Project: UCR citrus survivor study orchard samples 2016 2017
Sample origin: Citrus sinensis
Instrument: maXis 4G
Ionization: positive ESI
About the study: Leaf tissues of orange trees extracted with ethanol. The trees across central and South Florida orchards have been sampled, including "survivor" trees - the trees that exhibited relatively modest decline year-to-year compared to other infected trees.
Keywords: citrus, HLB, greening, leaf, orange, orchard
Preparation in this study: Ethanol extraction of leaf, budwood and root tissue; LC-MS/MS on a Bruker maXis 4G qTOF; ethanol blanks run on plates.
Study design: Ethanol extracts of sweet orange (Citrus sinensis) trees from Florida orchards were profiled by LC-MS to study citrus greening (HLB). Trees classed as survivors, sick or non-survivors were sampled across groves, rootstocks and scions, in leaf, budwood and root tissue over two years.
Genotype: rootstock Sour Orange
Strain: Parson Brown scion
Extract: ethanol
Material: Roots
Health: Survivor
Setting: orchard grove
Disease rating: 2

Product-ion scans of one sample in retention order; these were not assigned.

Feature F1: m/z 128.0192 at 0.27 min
81.0254: 371, 82.0634: 371, 84.0419: 387, 86.9910: 419, 99.0351: 419, 105.0289: 677, 110.0092: 999, 111.0101: 403, 118.0337: 419.

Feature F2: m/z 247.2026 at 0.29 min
104.1074: 999, 105.1087: 46, 116.0717: 49, 143.0274: 84, 144.1008: 41, 174.0384: 44, 202.1052: 41, 247.2010: 208.

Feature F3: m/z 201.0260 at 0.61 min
84.9568: 146, 123.1253: 156, 133.0788: 156, 140.9896: 172, 156.0685: 222, 171.0416: 999, 174.9727: 172, 176.9768: 242, 185.0479: 156, 194.9870: 222.

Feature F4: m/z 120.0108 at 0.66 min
96.9911: 108, 104.0051: 141, 120.0118: 999.

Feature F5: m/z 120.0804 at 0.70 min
78.9832: 67, 93.0634: 85, 96.9931: 60, 115.0114: 49, 120.0784: 999.

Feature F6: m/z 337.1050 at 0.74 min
116.0693: 93, 160.0582: 119, 210.0572: 99, 258.9755: 93, 279.0062: 103, 295.9828: 103, 320.8882: 103, 333.0719: 86, 335.0974: 112, 337.1022: 999.

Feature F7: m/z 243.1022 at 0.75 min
159.0450: 55, 175.0421: 165, 187.0418: 72, 189.0567: 490, 201.0585: 51, 201.0695: 61, 210.9480: 51, 211.0751: 64, 214.0615: 64, 243.1039: 999.

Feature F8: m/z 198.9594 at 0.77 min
122.0256: 97, 143.0851: 104, 152.9547: 101, 158.9714: 149, 167.0353: 104, 174.9723: 999, 176.0116: 135, 176.9774: 90, 192.9848: 520, 193.9976: 108.

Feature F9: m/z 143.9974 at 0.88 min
83.0128: 524, 84.9610: 476, 99.0463: 444, 116.9822: 602, 125.9831: 745, 138.9924: 301, 143.9982: 999.

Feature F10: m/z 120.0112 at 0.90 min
96.9944: 346, 97.9917: 54, 120.0099: 999.

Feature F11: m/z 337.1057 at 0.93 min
145.0482: 132, 145.0717: 100, 203.1812: 117, 210.9196: 110, 296.9182: 114, 301.0689: 103, 314.9280: 114, 320.9820: 135, 331.9780: 110, 337.1078: 999.

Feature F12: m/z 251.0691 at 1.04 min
84.9593: 76, 105.0011: 68, 145.0130: 96, 164.8474: 90, 195.0101: 90, 197.0780: 65, 198.9285: 93, 214.9913: 65, 234.9488: 166, 251.0707: 999.

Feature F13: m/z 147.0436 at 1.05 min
119.0462: 109, 121.0279: 29, 122.0173: 25, 128.0494: 81, 147.0446: 999.

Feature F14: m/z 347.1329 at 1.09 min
81.0309: 191, 121.0298: 999, 127.0396: 120, 133.0987: 103, 187.1111: 107, 229.0557: 107, 230.0297: 103, 243.1788: 149, 285.1371: 188, 327.1039: 113.

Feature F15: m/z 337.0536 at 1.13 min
83.0488: 61, 121.1027: 35, 122.0696: 35, 145.0246: 44, 147.0418: 36, 243.0329: 36, 299.9337: 37, 335.0753: 40, 335.0970: 55, 337.0570: 999.

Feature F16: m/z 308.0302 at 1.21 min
150.9734: 490, 158.9983: 407, 194.0135: 379, 224.9944: 333, 236.0716: 305, 261.1593: 546, 267.0040: 989, 285.0139: 832, 296.8047: 305, 308.0318: 999.

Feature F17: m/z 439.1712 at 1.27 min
127.0409: 54, 146.0580: 39, 148.0780: 204, 149.0803: 37, 160.0757: 740, 161.0774: 73, 188.0720: 55, 191.1192: 115, 202.0852: 90, 439.1731: 999.

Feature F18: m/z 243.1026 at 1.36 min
115.0557: 103, 131.0511: 575, 154.0845: 109, 169.0345: 116, 175.0440: 164, 189.0546: 999, 203.0699: 180, 212.0872: 132, 228.0800: 141, 243.1058: 691.

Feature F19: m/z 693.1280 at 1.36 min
147.0446: 454, 169.0262: 76, 233.0279: 297, 337.0533: 412, 379.0643: 999, 380.0673: 174.

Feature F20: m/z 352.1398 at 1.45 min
128.0172: 101, 160.0762: 118, 177.0591: 251, 190.0833: 649, 191.0881: 109, 230.0804: 111, 331.2985: 87, 350.1379: 84, 350.1519: 125, 352.1375: 999.

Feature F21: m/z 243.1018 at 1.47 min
117.0731: 138, 131.0485: 507, 177.0552: 185, 185.0774: 134, 189.0553: 796, 190.0575: 130, 197.0904: 138, 201.0562: 214, 222.0485: 235, 243.0996: 999.

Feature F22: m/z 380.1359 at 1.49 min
119.0472: 83, 147.0439: 674, 148.0476: 86, 169.0282: 238, 200.0720: 88, 215.0174: 164, 218.0824: 354, 233.0268: 999, 234.0301: 100, 380.1359: 436.

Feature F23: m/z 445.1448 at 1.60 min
85.0272: 310, 148.0659: 268, 149.0735: 213, 165.0437: 194, 179.0759: 222, 196.1443: 254, 197.0948: 199, 341.0935: 287, 443.1076: 199, 445.1445: 999.

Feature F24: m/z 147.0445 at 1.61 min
105.0682: 55, 119.0489: 82, 120.0256: 72, 130.0089: 144, 131.9764: 69, 147.0413: 999.

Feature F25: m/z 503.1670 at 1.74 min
134.0426: 341, 147.0445: 86, 193.0521: 999, 194.0549: 150, 244.1080: 92, 252.0887: 462, 259.0962: 222, 261.0725: 105, 355.1002: 177, 376.1722: 92.

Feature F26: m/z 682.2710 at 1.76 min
121.0653: 198, 152.1057: 123, 175.0406: 238, 207.0669: 784, 208.0691: 150, 351.1064: 95, 467.1451: 60, 520.2210: 148, 521.2183: 60, 682.2710: 999.

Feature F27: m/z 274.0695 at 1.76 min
124.0404: 177, 167.0840: 187, 229.0917: 723, 234.9548: 221, 235.9623: 192, 237.0899: 162, 244.8332: 157, 259.1113: 217, 264.0821: 177, 274.0664: 999.

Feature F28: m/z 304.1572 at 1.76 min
167.0248: 148, 204.1854: 96, 207.0263: 106, 207.0671: 113, 229.0992: 103, 259.0957: 999, 273.0736: 96, 278.0349: 96, 289.0392: 96, 291.0916: 110.

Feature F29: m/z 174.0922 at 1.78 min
101.9431: 56, 104.0112: 49, 115.0529: 46, 128.0610: 51, 132.0045: 95, 150.0148: 275, 155.9732: 73, 157.0260: 49, 157.9997: 85, 174.0933: 999.

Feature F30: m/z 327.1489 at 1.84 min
85.0265: 298, 123.0455: 337, 123.1192: 389, 149.0616: 808, 167.0714: 752, 187.1120: 324, 205.1237: 999, 206.1253: 350, 223.1340: 618, 271.0992: 437.

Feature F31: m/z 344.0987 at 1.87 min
91.0540: 150, 134.0602: 999, 149.0556: 113, 156.9968: 113, 177.0092: 118, 207.0698: 218, 219.0214: 123, 229.0868: 178, 243.1734: 136, 303.0727: 129.

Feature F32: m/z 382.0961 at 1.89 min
191.0332: 100, 203.0354: 67, 207.0776: 57, 219.0668: 999, 220.0667: 116, 243.0633: 51, 261.0783: 627, 262.0796: 73, 287.0773: 45, 382.0972: 448.

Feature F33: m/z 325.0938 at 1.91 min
91.0548: 785, 95.0513: 528, 134.0646: 671, 159.0839: 599, 159.1350: 514, 241.0127: 699, 271.0994: 671, 280.0979: 557, 285.1148: 999, 297.1152: 785.

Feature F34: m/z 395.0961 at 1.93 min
109.1003: 78, 195.1000: 73, 217.1254: 132, 227.0760: 77, 231.1491: 77, 235.1353: 171, 349.0758: 85, 393.1271: 112, 393.1686: 100, 395.0987: 999.

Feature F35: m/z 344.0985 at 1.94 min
91.0535: 101, 106.0644: 55, 116.0474: 70, 134.0598: 999, 135.0653: 53, 326.0831: 48, 344.0945: 189.

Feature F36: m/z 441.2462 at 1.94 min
147.0450: 69, 158.0720: 52, 203.0550: 286, 204.0666: 50, 259.0555: 221, 421.1058: 64, 421.6730: 51, 439.1195: 209, 439.2297: 305, 441.2448: 999.

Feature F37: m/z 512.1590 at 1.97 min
175.0395: 100, 187.0402: 57, 229.0862: 999, 230.0906: 145, 391.1380: 300, 392.1407: 85, 512.1566: 59.

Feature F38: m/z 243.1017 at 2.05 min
115.0554: 95, 131.0504: 258, 145.1040: 123, 155.0902: 93, 175.0373: 149, 187.0404: 121, 189.0556: 609, 221.0714: 121, 229.0797: 115, 243.1001: 999.

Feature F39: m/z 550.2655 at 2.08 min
121.0661: 146, 152.1085: 107, 173.0978: 47, 179.0473: 29, 191.1106: 60, 203.0704: 243, 245.0822: 30, 423.1231: 61, 526.9907: 32, 550.2644: 999.

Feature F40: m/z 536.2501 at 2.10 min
121.0275: 315, 121.0643: 257, 152.1081: 237, 161.1310: 40, 207.0635: 56, 223.0968: 965, 224.1008: 117, 367.1413: 187, 385.1458: 75, 536.2507: 999.

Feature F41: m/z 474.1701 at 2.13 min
126.0256: 104, 127.0337: 219, 175.0401: 61, 185.0993: 999, 186.1068: 176, 203.0712: 209, 223.0617: 73, 430.1797: 803, 431.1841: 215, 474.1698: 731.

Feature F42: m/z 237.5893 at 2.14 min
127.0328: 174, 175.0375: 162, 186.1041: 140, 187.0380: 95, 203.0711: 999, 204.0725: 118, 230.0970: 535.

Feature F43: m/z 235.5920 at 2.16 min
171.0505: 309, 175.0341: 256, 183.0839: 345, 185.0984: 808, 187.0385: 321, 203.0704: 849, 211.0801: 767, 224.1020: 414, 225.1042: 317, 230.0996: 999.

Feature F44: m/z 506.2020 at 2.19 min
119.0509: 69, 121.0639: 138, 138.0925: 166, 147.0433: 46, 175.0398: 356, 207.0652: 999, 208.0710: 141, 259.0934: 61, 369.1166: 104, 506.2039: 353.

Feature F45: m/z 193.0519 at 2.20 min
133.0248: 165, 137.0587: 161, 149.0601: 109, 149.0972: 156, 169.0317: 139, 170.9709: 135, 175.0971: 130, 178.0264: 195, 179.0455: 148, 193.0517: 999.

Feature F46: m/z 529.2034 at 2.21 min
207.0670: 76, 259.0910: 92, 415.1694: 146, 416.1772: 126, 438.1802: 74, 485.2140: 74, 508.2080: 73, 511.1920: 109, 527.1834: 142, 529.2039: 999.

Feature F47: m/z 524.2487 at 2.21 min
121.0646: 210, 152.1067: 125, 175.0393: 318, 176.0434: 178, 207.0644: 734, 208.0670: 328, 211.1649: 110, 393.1880: 119, 521.2208: 999, 522.2239: 254.

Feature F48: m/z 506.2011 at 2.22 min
121.0647: 174, 147.0443: 171, 175.0397: 346, 207.0650: 999, 208.0655: 187, 229.0851: 311, 259.0987: 289, 265.0816: 171, 443.1633: 187, 504.2134: 178.

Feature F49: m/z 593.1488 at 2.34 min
145.0271: 191, 147.0483: 61, 175.0376: 168, 177.0548: 528, 203.0527: 78, 207.0654: 999, 208.0657: 168, 231.1055: 64, 337.1093: 77, 590.2209: 51.

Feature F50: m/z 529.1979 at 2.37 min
147.0464: 334, 148.0780: 189, 160.0752: 193, 175.0383: 176, 177.0549: 999, 203.0723: 296, 207.0650: 380, 221.0823: 426, 526.1035: 237, 527.1411: 193.

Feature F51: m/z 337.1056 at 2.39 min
114.0112: 82, 147.0447: 181, 212.0547: 104, 228.8706: 82, 245.0839: 132, 296.0760: 198, 305.0710: 93, 318.1161: 99, 334.1711: 107, 337.1055: 999.

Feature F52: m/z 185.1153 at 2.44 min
139.9894: 87, 142.9852: 87, 152.0372: 118, 155.0888: 87, 161.0359: 320, 162.0417: 81, 179.0492: 106, 181.0141: 56, 183.0337: 78, 185.1172: 999.

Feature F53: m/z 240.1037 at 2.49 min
85.0288: 47, 105.0336: 999, 117.0712: 49, 147.1196: 47, 159.0642: 47, 159.1224: 56, 181.0372: 47, 185.0668: 49, 211.0285: 47, 240.1028: 489.

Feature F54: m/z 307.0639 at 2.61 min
113.0035: 232, 131.0495: 251, 186.0322: 276, 189.0537: 657, 201.0525: 584, 249.1050: 330, 261.0574: 999, 282.0917: 374, 289.0543: 848, 307.0639: 515.

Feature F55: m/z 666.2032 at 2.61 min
119.0482: 69, 147.0443: 41, 175.0379: 149, 207.0659: 999, 208.0692: 143, 369.1173: 206, 370.1207: 52.

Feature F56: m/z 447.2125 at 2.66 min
121.0657: 118, 122.0702: 62, 134.0604: 999, 135.0621: 88, 152.0728: 58, 152.1089: 146, 177.0556: 60, 296.1104: 54, 444.6992: 73, 447.2123: 982.

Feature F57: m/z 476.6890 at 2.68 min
130.0658: 232, 229.0867: 65, 381.1622: 61, 402.1642: 93, 436.1833: 71, 444.6902: 531, 445.1902: 264, 445.6967: 106, 469.6932: 102, 476.6876: 999.

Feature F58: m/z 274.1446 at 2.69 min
172.0801: 205, 194.1134: 126, 202.0879: 374, 203.0871: 197, 224.1073: 108, 229.0872: 274, 234.9447: 123, 256.1324: 280, 257.1386: 126, 274.1470: 999.

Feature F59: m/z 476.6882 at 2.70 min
130.0655: 168, 170.0597: 39, 402.1611: 53, 431.1963: 42, 436.1762: 45, 444.6876: 322, 445.1899: 209, 445.6905: 59, 469.6934: 44, 476.6870: 999.

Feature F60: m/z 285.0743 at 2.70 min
109.1049: 455, 175.0060: 397, 192.9907: 544, 245.0509: 426, 250.0629: 882, 252.0256: 411, 262.9484: 603, 273.0848: 999, 274.0916: 426, 275.7993: 397.

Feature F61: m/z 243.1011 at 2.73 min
131.0482: 93, 173.0614: 160, 175.0394: 83, 187.0405: 72, 189.0214: 72, 189.0529: 284, 190.0568: 115, 201.0597: 135, 227.1349: 72, 243.1029: 999.

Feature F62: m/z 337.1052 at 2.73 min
97.9646: 78, 121.0297: 81, 145.0192: 100, 180.9981: 76, 207.0626: 86, 228.0406: 86, 295.1077: 97, 312.9261: 97, 335.0892: 86, 337.1044: 999.

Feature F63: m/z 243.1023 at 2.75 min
128.0645: 113, 131.0459: 107, 159.0393: 81, 175.0377: 118, 188.0542: 65, 189.0564: 559, 190.0596: 111, 201.0549: 99, 211.0798: 128, 243.1046: 999.

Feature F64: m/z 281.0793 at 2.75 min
81.0753: 154, 129.0523: 164, 134.0567: 159, 176.0790: 209, 188.0447: 159, 196.0628: 219, 207.0377: 159, 220.0727: 219, 233.9409: 219, 281.0755: 999.

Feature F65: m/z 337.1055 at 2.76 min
107.0837: 75, 207.0635: 92, 274.0612: 117, 281.0589: 75, 297.3249: 90, 312.9265: 179, 315.1183: 81, 320.0724: 85, 325.1098: 79, 337.1063: 999.

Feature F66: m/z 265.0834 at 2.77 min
85.0269: 121, 129.0556: 117, 143.0009: 113, 177.0081: 113, 201.0062: 104, 219.0194: 217, 231.0486: 164, 237.0315: 184, 257.0699: 80, 265.0850: 999.

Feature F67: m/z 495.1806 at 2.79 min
175.0391: 268, 207.0659: 621, 208.0678: 90, 219.0201: 105, 229.0878: 127, 369.1170: 73, 383.1002: 85, 391.0978: 87, 409.1103: 999, 410.1089: 157.

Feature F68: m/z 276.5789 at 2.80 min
119.0499: 173, 147.0425: 155, 161.0133: 198, 175.0400: 368, 203.0231: 267, 207.0672: 926, 222.0455: 224, 237.0284: 170, 256.0622: 410, 265.0844: 999.

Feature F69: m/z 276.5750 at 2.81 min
161.0121: 338, 175.0378: 481, 176.0430: 230, 207.0654: 708, 222.0458: 458, 234.9565: 414, 242.0619: 220, 252.9666: 297, 256.0635: 999, 265.0797: 498.

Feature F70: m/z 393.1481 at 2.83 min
175.0397: 371, 202.0879: 205, 231.1041: 308, 232.1053: 100, 239.0933: 114, 240.1062: 119, 244.1328: 160, 272.1308: 999, 375.1409: 543, 393.1524: 134.

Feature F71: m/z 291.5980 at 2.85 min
85.0283: 133, 216.0661: 85, 219.0179: 115, 236.0404: 71, 237.0294: 223, 251.0656: 85, 272.0587: 225, 273.0645: 71, 280.0892: 999, 281.0907: 83.

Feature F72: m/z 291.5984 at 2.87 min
101.0592: 126, 161.0587: 123, 201.0066: 115, 217.1597: 107, 222.0346: 164, 237.0270: 104, 251.0873: 120, 271.0951: 131, 280.0902: 999, 281.0936: 145.

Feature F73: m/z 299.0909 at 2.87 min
91.0558: 75, 162.0759: 60, 192.0358: 106, 210.0493: 63, 228.0655: 70, 231.0978: 60, 285.0661: 61, 292.0834: 89, 297.1674: 63, 299.0896: 999.

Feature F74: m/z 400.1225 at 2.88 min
134.0608: 739, 135.0651: 54, 152.0707: 999, 153.0771: 112.

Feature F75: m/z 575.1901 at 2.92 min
147.0450: 135, 175.0361: 131, 177.0538: 495, 203.1773: 129, 207.0675: 392, 299.0880: 999, 361.1486: 161, 528.2041: 218, 572.2886: 220, 573.2656: 239.

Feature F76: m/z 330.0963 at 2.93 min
149.0574: 119, 245.0782: 229, 246.0854: 85, 259.0479: 81, 274.0683: 75, 286.0370: 87, 287.0392: 187, 315.0737: 211, 328.1732: 138, 330.0967: 999.

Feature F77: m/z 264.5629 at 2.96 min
98.9761: 240, 105.0334: 999, 173.0114: 216, 177.0109: 316, 191.0236: 213, 219.0218: 364, 221.0008: 261, 224.1071: 673, 229.0864: 302, 244.9945: 192.

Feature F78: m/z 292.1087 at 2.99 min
135.0319: 17, 147.0456: 20, 157.0774: 111, 158.0791: 20, 175.0482: 53, 251.0686: 47, 252.1025: 14, 256.1248: 14, 259.0928: 15, 292.1095: 999.

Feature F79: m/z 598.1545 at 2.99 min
177.0326: 208, 207.0643: 121, 243.1008: 138, 273.0598: 999, 274.0674: 193, 337.1040: 107, 451.0942: 189, 580.1427: 628, 581.1425: 160, 598.1530: 307.

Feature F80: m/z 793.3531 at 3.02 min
207.0673: 262, 231.0868: 76, 384.6572: 78, 432.1971: 87, 711.3494: 71, 748.3340: 69, 765.3699: 67, 775.3532: 82, 790.2560: 83, 793.3541: 999.

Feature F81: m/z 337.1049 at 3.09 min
91.0626: 80, 195.0537: 78, 207.0622: 89, 229.0836: 94, 260.8949: 78, 276.9084: 123, 282.1000: 75, 285.1039: 82, 335.1097: 78, 337.1064: 999.

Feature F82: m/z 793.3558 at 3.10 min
183.1515: 213, 185.0930: 90, 207.0630: 106, 211.1444: 86, 249.0911: 90, 335.1253: 89, 369.1245: 74, 729.3660: 80, 790.2717: 76, 793.3607: 999.

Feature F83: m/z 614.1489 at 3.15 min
177.0340: 361, 189.0529: 184, 207.0624: 198, 231.0475: 221, 249.0364: 422, 273.0602: 999, 289.0514: 283, 306.0765: 192, 580.1464: 248, 614.1467: 626.

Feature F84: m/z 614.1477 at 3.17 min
177.0334: 505, 189.0570: 337, 201.0565: 134, 207.0671: 307, 249.0375: 394, 273.0591: 999, 274.0614: 250, 289.0508: 311, 580.1408: 196, 614.1485: 735.

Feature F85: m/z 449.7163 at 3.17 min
105.0339: 201, 129.1006: 79, 130.0637: 83, 159.0925: 127, 226.1143: 101, 240.1005: 318, 273.0632: 491, 288.0876: 999, 289.0925: 202, 400.1819: 94.

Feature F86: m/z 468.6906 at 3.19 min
130.0649: 140, 289.0541: 34, 304.0825: 48, 446.1870: 29, 454.6968: 28, 460.1767: 70, 460.6815: 35, 461.6925: 29, 466.1364: 92, 468.6915: 999.

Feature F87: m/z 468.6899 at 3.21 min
130.0645: 313, 159.0910: 48, 203.1823: 52, 304.0802: 64, 454.6945: 44, 460.1810: 161, 461.1740: 45, 461.6958: 52, 466.1302: 103, 468.6894: 999.

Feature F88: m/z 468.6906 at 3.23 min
130.0656: 122, 289.0553: 113, 304.0902: 86, 342.1473: 82, 404.6593: 91, 422.1533: 232, 466.1019: 77, 466.1414: 284, 467.1565: 99, 468.6900: 999.

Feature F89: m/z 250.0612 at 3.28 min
127.0387: 85, 180.0812: 87, 189.0613: 80, 190.9894: 78, 207.0593: 85, 216.0641: 80, 219.0162: 80, 239.0246: 89, 241.0630: 169, 250.0612: 999.

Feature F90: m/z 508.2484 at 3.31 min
130.0672: 224, 159.0912: 125, 166.0630: 106, 235.1196: 139, 289.0557: 94, 314.1357: 59, 324.1496: 66, 451.7092: 76, 494.2523: 79, 508.2502: 999.

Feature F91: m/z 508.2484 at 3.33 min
86.0951: 152, 130.0672: 310, 224.1108: 173, 235.1211: 81, 245.0626: 74, 267.0658: 78, 281.0808: 198, 443.2074: 82, 499.2465: 125, 508.2510: 999.

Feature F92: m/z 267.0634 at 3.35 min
133.0890: 84, 157.0660: 92, 159.0349: 79, 171.0814: 74, 189.0566: 97, 201.0206: 87, 215.0608: 110, 247.0171: 95, 248.1458: 82, 267.0649: 999.

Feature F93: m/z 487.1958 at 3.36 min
119.0839: 245, 145.0509: 223, 207.0667: 219, 219.0592: 202, 277.0756: 215, 336.1374: 228, 374.1544: 232, 382.1468: 215, 433.1722: 237, 487.1961: 999.

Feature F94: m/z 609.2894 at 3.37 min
185.0808: 198, 207.0668: 201, 425.2340: 173, 426.2322: 155, 443.2448: 177, 453.2232: 329, 471.2397: 600, 489.2471: 999, 490.2538: 319, 549.2692: 362.

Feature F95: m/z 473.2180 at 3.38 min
147.0450: 348, 161.0621: 234, 228.0635: 334, 256.0630: 446, 259.1727: 226, 409.1973: 190, 427.2140: 999, 428.2131: 302, 471.2000: 431, 473.2212: 532.

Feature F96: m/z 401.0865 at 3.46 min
105.0330: 999, 135.0506: 177, 152.0780: 182, 279.0541: 192, 285.0137: 161, 348.0397: 156, 350.0667: 166, 383.1520: 187, 399.2076: 161, 401.0808: 237.

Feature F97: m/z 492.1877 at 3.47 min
188.0716: 792, 189.0761: 83, 239.1060: 45, 244.1338: 999, 245.1340: 116, 265.0880: 93, 490.1380: 45, 492.1846: 53.

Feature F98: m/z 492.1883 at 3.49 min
131.0534: 112, 188.0736: 719, 189.0476: 107, 189.0744: 172, 222.1904: 107, 231.0669: 103, 244.0686: 101, 244.1362: 999, 245.0794: 159, 245.1367: 199.

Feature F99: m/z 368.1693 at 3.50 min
85.0271: 48, 99.0427: 26, 121.1028: 39, 145.0497: 44, 283.1013: 48, 330.0925: 37, 350.1596: 57, 359.1654: 229, 359.6692: 78, 368.1678: 999.

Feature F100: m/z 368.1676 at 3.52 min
85.0297: 93, 145.0572: 55, 147.0433: 52, 173.1310: 55, 207.0671: 47, 315.0807: 106, 350.1594: 66, 350.6619: 54, 359.1627: 311, 368.1683: 999.
